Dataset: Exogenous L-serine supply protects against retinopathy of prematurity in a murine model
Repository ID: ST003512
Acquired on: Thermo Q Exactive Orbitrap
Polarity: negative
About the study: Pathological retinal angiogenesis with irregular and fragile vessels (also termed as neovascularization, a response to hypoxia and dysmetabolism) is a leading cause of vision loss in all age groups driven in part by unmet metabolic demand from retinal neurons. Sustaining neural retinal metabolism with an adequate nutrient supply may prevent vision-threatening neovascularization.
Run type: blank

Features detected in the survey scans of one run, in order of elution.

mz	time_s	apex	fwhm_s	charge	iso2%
265.0199	730	4.0e4	9	-	-
94.9964	730	2.8e4	15	-	-
113.0344	730	2.3e4	10	-	-
146.0576	730	1.3e4	10	-	-
342.9972	730	1.2e4	8	-	-
193.0341	730	9.5e3	130	-	-
114.0184	730	9.3e3	13	-	-
119.0397	730	9.1e3	10	-	-
280.9937	730	6.8e3	7	-	-
152.0451	730	6.5e3	22	-	-
78.3641	730	6.3e3	85	-	-
236.9868	732	1.8e4	12	-	-
175.0613	732	1.7e4	15	-	-
149.0077	732	1.6e4	42	-	-
119.0236	732	8.7e3	9	-	-
190.0344	732	7.9e3	15	-	-
136.9417	732	7.8e3	9	-	-
284.9941	732	7.4e3	5	-	-
273.8901	732	7.2e3	12	-	-
563.1102	732	6.8e3	11	-	-
447.0825	732	6.3e3	10	-	-
485.1330	733	3.5e4	14	1	-
499.1489	733	3.1e4	14	1	-
513.1640	733	2.7e4	11	1	-
243.0377	733	2.6e4	8	-	-
313.1635	733	2.2e4	21	1	-
341.1948	733	1.5e4	25	-	-
336.9989	733	1.4e4	8	-	-
471.1175	733	1.4e4	15	-	-
439.0848	733	9.9e3	10	-	-
233.0767	733	9.6e3	10	-	-
158.9507	733	8.5e3	5	-	-
345.1294	733	7.7e3	13	-	-
577.1260	733	7.0e3	8	-	-
327.1899	733	6.9e3	38	-	-
293.1784	733	6.8e3	43	-	-
139.0057	734	2.3e4	42	-	-
196.9275	734	2.1e4	10	-	-
390.8676	734	2.0e4	10	1	-
256.8947	734	1.1e4	11	-	-
174.9031	734	1.0e4	13	-	-
121.0030	734	6.6e3	66	-	-
294.8795	736	3.4e4	14	-	-
236.9092	736	2.8e4	13	-	-
258.9491	736	2.6e4	14	-	-
348.9112	736	2.3e4	12	-	-
176.9498	736	1.5e4	14	-	-
372.8570	736	1.3e4	12	-	-
154.9642	736	8.3e3	7	-	-
274.9053	736	8.1e3	11	-	-
313.1746	736	8.0e3	16	-	-
223.0448	736	7.5e3	18	-	-
158.9427	736	6.5e3	10	-	-
175.9451	737	4.4e4	17	-	-
253.9228	737	3.1e4	14	1	-
254.9199	737	3.0e4	7	-	-
198.9820	737	2.5e4	37	-	-
214.9382	737	9.3e3	11	-	-
183.0102	737	9.0e3	33	-	-
292.8683	737	8.2e3	12	-	-
84.4621	737	7.5e3	30	-	-
426.8883	737	7.0e3	12	-	-
323.1677	737	6.7e3	15	-	-
309.1522	737	6.5e3	29	-	-
135.9437	739	3.4e4	37	-	-
327.1792	739	2.0e4	19	1	-
246.9490	739	1.6e4	12	-	-
408.8781	739	1.3e4	13	-	-
137.9392	739	1.3e4	37	-	-
285.0191	739	1.2e4	13	-	-
352.8604	739	1.2e4	13	-	-
396.8529	739	1.1e4	14	-	-
185.8670	739	1.1e4	168	-	-
299.1478	739	1.1e4	18	-	-
238.9093	739	7.6e3	15	-	-
412.8272	739	7.6e3	13	-	-
176.9424	740	3.3e4	13	-	-
276.8942	740	3.1e4	40	-	-
270.9243	740	1.7e4	11	-	-
434.8125	740	1.3e4	11	-	-
372.8346	740	1.3e4	32	-	-
174.9044	740	8.6e3	14	-	-
294.9048	740	6.3e3	10	-	-
289.0321	741	2.8e4	12	-	-
402.9939	741	2.4e4	14	-	-
501.1375	741	2.1e4	18	1	-
336.8867	741	1.5e4	22	-	-
476.8193	741	9.4e3	25	-	-
356.8606	743	4.2e4	34	-	-
315.8785	743	3.9e4	30	-	-
156.9349	743	3.1e4	36	-	-
316.8758	743	2.5e4	30	-	-
392.8565	743	2.3e4	32	-	-
256.9164	743	2.1e4	30	-	-
487.1218	743	1.9e4	29	-	-
435.1247	743	1.8e4	17	-	-
332.8896	743	1.5e4	30	-	-
136.9608	743	1.4e4	38	-	-
416.8273	743	1.3e4	33	-	-
163.0235	743	1.2e4	116	-	-
